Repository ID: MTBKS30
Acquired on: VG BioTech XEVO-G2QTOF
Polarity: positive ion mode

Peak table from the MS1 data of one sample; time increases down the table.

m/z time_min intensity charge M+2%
184.986 0.08 3.9e2 1 -
107.952 0.09 2.9e2 - -
142.958 0.10 3.3e2 - -
107.951 0.11 3.2e2 - -
143.957 0.12 3.7e2 - -
117.934 0.14 3.6e2 - -
159.969 0.16 5.2e2 - -
159.963 0.18 5.0e2 - -
159.970 0.19 4.2e2 - -
117.934 0.20 3.8e2 - -
142.961 0.21 2.9e2 - -
159.968 0.23 5.2e2 - -
107.951 0.23 3.5e2 - -
184.986 0.24 3.4e2 1 -
145.930 0.25 3.8e2 - -
107.950 0.25 2.9e2 - -
139.964 0.26 3.7e2 - -
159.971 0.28 3.4e2 - -
145.930 0.28 3.5e2 - -
143.959 0.29 4.5e2 - -
184.984 0.30 2.9e2 - -
163.937 0.31 3.7e2 - -
142.962 0.32 3.1e2 - -
184.985 0.33 4.1e2 - -
163.940 0.36 6.0e2 1 -
159.967 0.37 5.8e2 - -
142.962 0.37 3.0e2 - -
163.943 0.41 3.8e2 - -
117.934 0.43 3.5e2 - -
163.938 0.44 4.5e2 - -
143.956 0.45 3.9e2 - -
159.969 0.46 4.0e2 - -
182.984 0.47 6.8e2 - -
107.951 0.48 2.9e2 - -
182.987 0.48 7.1e2 - -
159.967 0.49 4.8e2 - -
143.959 0.50 4.1e2 - -
142.961 0.50 3.0e2 - -
156.967 0.51 3.0e2 - -
184.986 0.51 4.2e2 - -
117.934 0.51 3.6e2 - -
128.951 0.51 7.9e2 - -
182.985 0.51 5.9e2 - -
145.930 0.53 3.1e2 - -
143.958 0.56 3.3e2 - -
142.960 0.57 3.4e2 - -
159.970 0.58 3.7e2 - -
118.940 0.59 2.9e2 - -
163.941 0.61 5.9e2 - -
96.961 0.61 3.0e2 - -
143.957 0.61 4.2e2 - -
184.985 0.62 2.9e2 - -
139.963 0.64 3.5e2 - -
142.960 0.64 3.1e2 - -
184.989 0.66 3.2e2 - -
163.937 0.66 3.2e2 - -
159.963 0.66 3.1e2 - -
118.942 0.67 4.9e2 - -
182.985 0.68 7.9e2 - -
143.959 0.68 4.1e2 - -
135.945 0.69 7.5e2 - -
232.923 0.71 3.6e2 - -
221.934 0.71 3.0e2 - -
68.981 0.72 5.7e2 - -
642.875 0.72 3.6e2 - -
231.916 0.72 3.4e2 - -
356.937 0.72 2.9e2 - -
158.011 0.72 5.0e2 - -
451.903 0.72 3.0e2 - -
386.930 0.72 6.2e2 1 -
204.966 0.72 5.7e2 - -
354.931 0.73 5.9e2 - -
413.879 0.73 4.0e2 - -
453.909 0.73 3.3e2 - -
100.024 0.73 3.6e2 - -
754.863 0.73 3.4e2 - -
870.836 0.73 3.1e2 - -
614.903 0.73 2.9e2 - -
157.016 0.73 8.0e2 - -
453.903 0.73 4.8e2 - -
414.920 0.73 3.9e2 - -
414.877 0.73 3.2e2 - -
728.864 0.73 3.2e2 - -
287.961 0.74 7.8e2 - -
613.900 0.74 4.9e2 - -
298.945 0.74 4.2e2 - -
867.844 0.74 4.0e2 2 -
337.972 0.74 3.9e2 - -
267.018 0.74 3.6e2 - -
451.908 0.74 7.6e2 - -
356.928 0.74 5.3e2 - -
423.951 0.74 5.3e2 - -
538.888 0.74 3.8e2 - -
415.865 0.74 3.0e2 - -
869.848 0.74 6.7e2 1 46
272.945 0.74 5.6e2 - -
469.914 0.74 3.7e2 - -
451.895 0.74 3.6e2 - -
697.888 0.74 3.5e2 - -
528.887 0.74 3.3e2 - -
113.010 0.74 4.7e2 - -
267.013 0.74 4.1e2 - -
869.831 0.74 3.6e2 - -
229.970 0.74 3.6e2 - -
227.985 0.74 7.8e2 - -
527.907 0.74 7.1e2 - -
499.909 0.74 4.9e2 - -
644.890 0.74 4.9e2 - -
425.954 0.74 3.9e2 - -
266.019 0.74 3.6e2 - -
870.824 0.74 3.3e2 - -
725.876 0.74 3.2e2 - -
868.859 0.75 6.0e2 - -
74.032 0.75 4.1e2 - -
752.869 0.75 3.7e2 - -
841.859 0.75 3.7e2 - -
870.349 0.75 2.9e2 - -
298.940 0.75 7.1e2 - -
614.888 0.75 5.6e2 - -
414.926 0.75 4.8e2 - -
855.335 0.75 3.3e2 - -
123.041 0.75 3.1e2 - -
471.912 0.75 3.0e2 - -
699.878 0.75 2.9e2 - -
66.019 0.75 6.8e2 - -
355.933 0.75 6.5e2 - -
756.870 0.75 4.3e2 - -
626.887 0.75 3.1e2 - -
315.947 0.75 2.9e2 - -
243.002 0.75 7.5e2 - -
500.909 0.75 4.1e2 - -
755.849 0.75 4.0e2 - -
854.350 0.75 3.5e2 - -
297.944 0.75 5.8e2 - -
586.888 0.75 4.2e2 - -
927.830 0.75 3.8e2 - -
527.899 0.76 6.7e2 - -
754.861 0.76 6.5e2 1 -
726.880 0.76 4.4e2 - -
94.546 0.76 4.2e2 - -
855.853 0.76 3.8e2 - -
583.390 0.76 3.4e2 - -
451.904 0.76 7.7e2 - -
528.899 0.76 6.3e2 - -
240.951 0.76 5.4e2 - -
231.927 0.76 5.4e2 - -
698.872 0.76 5.1e2 - -
309.977 0.76 4.8e2 - -
470.926 0.76 4.2e2 - -
140.962 0.76 4.0e2 - -
925.829 0.76 3.4e2 1 -
70.980 0.76 3.0e2 - -
727.867 0.76 3.0e2 - -
585.890 0.76 6.8e2 - -
240.955 0.76 6.1e2 - -
316.953 0.76 5.4e2 - -
469.917 0.76 4.6e2 - -
870.849 0.76 3.8e2 - -
414.873 0.76 3.4e2 - -
754.370 0.76 3.2e2 - -
538.892 0.76 5.3e2 - -
469.911 0.76 4.8e2 - -
854.850 0.76 3.5e2 - -
74.531 0.76 3.5e2 - -
230.967 0.76 2.9e2 - -
698.383 0.76 2.9e2 2 -
83.038 0.76 2.9e2 - -
926.819 0.76 4.8e2 - -
725.875 0.76 3.3e2 - -
756.853 0.76 3.2e2 - -
613.899 0.76 7.1e2 - -
107.001 0.76 6.4e2 - -
423.956 0.76 5.0e2 - -
614.870 0.76 4.1e2 - -
754.888 0.76 2.9e2 - -
185.961 0.77 8.0e2 - -
584.907 0.77 7.8e2 - -
106.004 0.77 6.3e2 - -
754.869 0.77 4.9e2 2 -
753.864 0.77 4.7e2 - -
556.894 0.77 4.0e2 - -
232.923 0.77 3.4e2 - -
266.017 0.77 3.3e2 - -
95.044 0.77 3.1e2 - -
415.866 0.77 3.0e2 - -
670.877 0.77 2.9e2 - -
536.895 0.77 4.4e2 - -
423.950 0.77 4.4e2 - -
697.875 0.77 4.2e2 - -
337.968 0.77 3.8e2 - -
312.922 0.77 3.5e2 - -
387.928 0.77 3.4e2 - -
468.911 0.77 6.4e2 - -
470.908 0.77 5.7e2 - -
414.920 0.77 4.6e2 - -
398.903 0.77 4.5e2 - -
160.993 0.77 5.1e2 - -
426.896 0.77 4.5e2 - -
239.967 0.77 3.6e2 - -
471.912 0.77 3.4e2 - -
868.828 0.77 3.2e2 - -
655.869 0.77 3.2e2 - -
583.903 0.78 5.7e2 - -
131.021 0.78 3.4e2 - -
84.961 0.78 3.2e2 - -
583.884 0.78 6.7e2 - -
413.918 0.78 5.0e2 - -
500.909 0.78 3.6e2 - -
185.963 0.78 6.2e2 - -
812.847 0.78 3.4e2 - -
140.964 0.78 3.2e2 - -
497.902 0.78 2.9e2 - -
582.893 0.78 6.8e2 - -
141.958 0.78 3.8e2 - -
656.856 0.78 3.8e2 1 -
284.925 0.78 3.2e2 - -
542.880 0.78 3.0e2 - -
216.949 0.78 7.4e2 1 13
524.913 0.78 7.3e2 - -
146.165 0.79 6.7e2 - -
468.924 0.79 3.9e2 - -
314.959 0.79 4.1e2 - -
522.823 0.79 2.9e2 - -
521.807 0.80 6.0e2 - -
266.927 0.80 3.7e2 - -
520.840 0.80 3.5e2 - -
352.891 0.80 7.5e2 1 -
602.771 0.80 7.9e2 - -
472.817 0.80 6.3e2 - -
604.770 0.80 5.4e2 - -
408.851 0.80 2.9e2 - -
492.794 0.80 4.3e2 - -
294.840 0.80 3.0e2 - -
574.751 0.80 7.7e2 - -
626.688 0.81 6.0e2 - -
742.684 0.81 4.6e2 - -
491.784 0.81 3.2e2 - -
740.688 0.81 6.5e2 - -
826.636 0.81 4.4e2 - -
994.564 0.81 3.3e2 1 -
740.668 0.81 5.4e2 - -
824.635 0.81 4.0e2 - -
574.742 0.81 4.2e2 - -
908.579 0.81 4.0e2 - -
1050.511 0.81 2.9e2 - -
963.516 0.81 2.9e2 - -
882.577 0.82 4.1e2 - -
1231.423 0.82 3.1e2 1 -
1134.470 0.82 3.0e2 - -
963.539 0.82 5.3e2 - -
1089.481 0.82 4.3e2 1 -
1173.447 0.82 4.1e2 - -
798.606 0.82 4.1e2 - -
1006.523 0.82 3.5e2 1 -
276.871 0.82 6.4e2 - -
210.884 0.82 5.6e2 - -
1131.474 0.82 5.0e2 - -
1216.429 0.82 4.7e2 - -
966.525 0.82 3.5e2 - -
864.595 0.82 3.0e2 - -
694.677 0.82 5.7e2 - -
358.837 0.82 5.5e2 - -
610.724 0.82 5.0e2 - -
1047.505 0.82 4.6e2 - -
1214.414 0.82 3.5e2 1 104
612.722 0.82 3.1e2 - -
1081.483 0.82 2.9e2 1 -
190.912 0.82 7.2e2 - -
1130.467 0.82 3.7e2 - -
1302.380 0.82 3.7e2 - -
1214.454 0.82 3.2e2 - -
1259.414 0.82 3.1e2 - -
796.610 0.83 7.9e2 - -
528.755 0.83 7.4e2 - -
376.807 0.83 7.3e2 - -
1300.383 0.83 6.7e2 - -
1132.445 0.83 6.2e2 - -
1386.344 0.83 4.3e2 - -
921.569 0.83 3.8e2 - -
1468.307 0.83 3.5e2 - -
1005.495 0.83 2.9e2 - -
1046.502 0.83 6.7e2 - -
444.790 0.83 6.2e2 - -
714.657 0.83 4.0e2 - -
1174.444 0.83 3.2e2 - -
966.553 0.83 2.9e2 - -
464.729 0.83 4.0e2 - -
1049.493 0.83 3.7e2 - -
1216.448 0.83 3.2e2 - -
630.691 0.83 3.4e2 - -
358.838 0.83 3.9e2 - -
632.662 0.83 3.8e2 - -
571.753 0.84 4.7e2 - -
573.749 0.84 4.0e2 - -
601.774 0.84 6.0e2 - -
571.765 0.84 5.7e2 - -
517.815 0.84 4.2e2 - -
603.768 0.84 3.6e2 - -
868.555 0.84 3.1e2 - -
442.790 0.84 5.1e2 - -
487.798 0.84 5.0e2 - -
642.799 0.84 4.1e2 - -
616.663 0.84 4.0e2 - -
601.757 0.84 3.8e2 - -
364.787 0.84 2.9e2 - -
296.806 0.84 5.6e2 - -
536.704 0.84 4.7e2 - -
583.763 0.84 4.5e2 - -
474.876 0.84 3.8e2 - -
499.801 0.84 3.8e2 - -
237.914 0.84 3.6e2 - -
618.661 0.84 3.6e2 - -
561.731 0.84 2.9e2 - -
196.857 0.84 5.9e2 - -
522.676 0.84 5.7e2 - -
524.677 0.84 4.6e2 - -
517.803 0.84 4.1e2 - -
333.887 0.84 5.8e2 - -
331.868 0.84 5.0e2 - -
284.816 0.84 3.2e2 - -
249.926 0.84 3.1e2 - -
198.853 0.84 3.0e2 - -
524.668 0.85 5.7e2 - -
272.791 0.85 3.5e2 - -
214.048 0.85 5.4e2 - -
270.792 0.85 4.0e2 - -
211.086 0.85 3.4e2 - -
210.969 0.85 4.1e2 - -
249.911 0.85 5.8e2 - -
339.861 0.85 3.0e2 - -
323.842 0.85 7.6e2 - -
335.861 0.86 7.2e2 - -
286.785 0.86 4.0e2 - -
399.146 0.86 4.1e2 1 -
382.078 0.86 3.8e2 - -
380.952 0.86 3.6e2 - -
337.866 0.86 3.4e2 - -
383.839 0.86 7.1e2 - -
116.034 0.86 6.9e2 - -
203.053 0.86 4.2e2 - -
286.145 0.86 4.1e2 - -
168.004 0.86 4.0e2 - -
432.925 0.86 3.6e2 - -
348.784 0.86 3.6e2 - -
133.060 0.86 3.3e2 - -
106.050 0.86 5.3e2 - -
187.032 0.86 4.8e2 - -
211.955 0.86 3.8e2 - -
360.104 0.86 3.1e2 - -
105.111 0.86 5.2e2 - -
263.929 0.86 5.1e2 - -
336.951 0.86 4.0e2 - -
74.024 0.86 3.2e2 - -
88.039 0.87 4.6e2 - -
342.104 0.87 3.8e2 - -
225.972 0.87 3.8e2 - -
176.885 0.87 3.7e2 - -
397.869 0.87 3.5e2 - -
397.858 0.87 5.5e2 - -
298.998 0.87 4.7e2 - -
186.036 0.87 4.2e2 - -
348.771 0.87 4.2e2 - -
286.139 0.87 4.9e2 - -
310.830 0.87 3.1e2 - -
133.064 0.87 3.0e2 - -
109.028 0.88 5.1e2 - -
383.083 0.88 3.6e2 - -
87.046 0.88 3.0e2 - -
115.087 0.88 4.6e2 - -
181.072 0.88 4.6e2 - -
174.886 0.88 6.6e2 - -
212.854 0.88 5.8e2 - -
399.143 0.88 4.2e2 - -
184.061 0.88 3.8e2 - -
161.101 0.88 3.1e2 - -
134.079 0.88 3.5e2 - -
285.012 0.89 6.2e2 - -
174.898 0.89 5.8e2 - -
222.022 0.89 3.8e2 - -
222.019 0.89 3.6e2 - -
357.252 0.89 4.0e2 - -
143.082 0.90 3.7e2 - -
251.035 0.90 3.2e2 - -
212.845 0.90 5.6e2 - -
173.022 0.90 4.1e2 - -
176.105 0.91 2.9e2 - -
128.951 0.91 4.3e2 - -
158.962 0.92 7.0e2 - -
139.058 0.92 7.5e2 - -
353.082 0.92 6.4e2 - -
130.966 0.92 3.9e2 - -
302.033 0.92 3.6e2 1 -
335.973 0.92 3.6e2 - -
175.060 0.93 3.9e2 - -
174.075 0.93 3.9e2 - -
323.073 0.93 3.6e2 - -
70.066 0.93 3.7e2 - -
335.979 0.93 4.7e2 - -
252.091 0.93 4.4e2 - -
166.086 0.93 3.6e2 - -
